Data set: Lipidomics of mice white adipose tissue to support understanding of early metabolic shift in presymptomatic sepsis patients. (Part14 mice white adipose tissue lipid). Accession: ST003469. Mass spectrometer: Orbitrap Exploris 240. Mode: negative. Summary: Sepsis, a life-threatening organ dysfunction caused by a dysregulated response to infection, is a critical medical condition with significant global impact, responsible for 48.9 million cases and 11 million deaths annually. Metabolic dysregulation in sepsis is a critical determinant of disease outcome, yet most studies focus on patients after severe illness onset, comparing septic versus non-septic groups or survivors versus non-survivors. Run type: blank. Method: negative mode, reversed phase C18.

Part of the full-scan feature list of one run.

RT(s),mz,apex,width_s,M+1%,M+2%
897,263.889,1.2e5,8,-,-
897,1241.277,1.2e5,4,-,-
897,1223.226,1.2e5,5,-,-
897,303.939,1.1e5,7,-,-
897,1436.205,1.1e5,9,107,-
898,1100.200,2.0e5,5,-,-
898,1302.245,2.0e5,5,118,-
898,1252.242,1.6e5,3,62,39
898,1224.227,1.5e5,5,-,-
898,229.921,1.2e5,8,-,-
899,1372.194,2.9e5,4,83,68
899,261.892,1.9e5,8,-,-
899,1371.199,1.8e5,4,-,-
899,1471.369,1.7e5,3,65,-
899,1380.226,1.4e5,11,124,-
899,502.138,1.1e5,9,38,74
900,207.837,2.0e5,7,-,-
900,205.840,2.0e5,8,-,-
902,1491.240,1.6e5,7,-,-
904,313.078,8.9e5,4,20,12
904,224.027,6.0e5,3,7,5
904,743.139,5.8e5,7,64,50
904,297.047,5.5e5,3,-,-
904,225.025,4.5e5,3,-,-
904,1277.301,1.8e5,7,116,-
904,1490.267,1.6e5,5,-,-
904,241.056,1.2e5,3,-,-
904,298.047,1.2e5,4,-,-
904,1025.251,1.1e5,3,96,93
904,1321.328,1.1e5,3,118,-
904,240.059,1.6e5,4,-,-
904,1487.292,1.1e5,9,117,-
905,1492.232,1.3e5,6,-,-
908,215.868,1.4e5,8,-,-
908,303.939,1.2e5,7,-,-
909,261.892,1.9e5,8,-,-
909,221.842,1.2e5,8,-,-
909,229.921,1.2e5,8,-,-
909,502.138,1.2e5,8,27,66
910,205.840,1.9e5,7,-,-
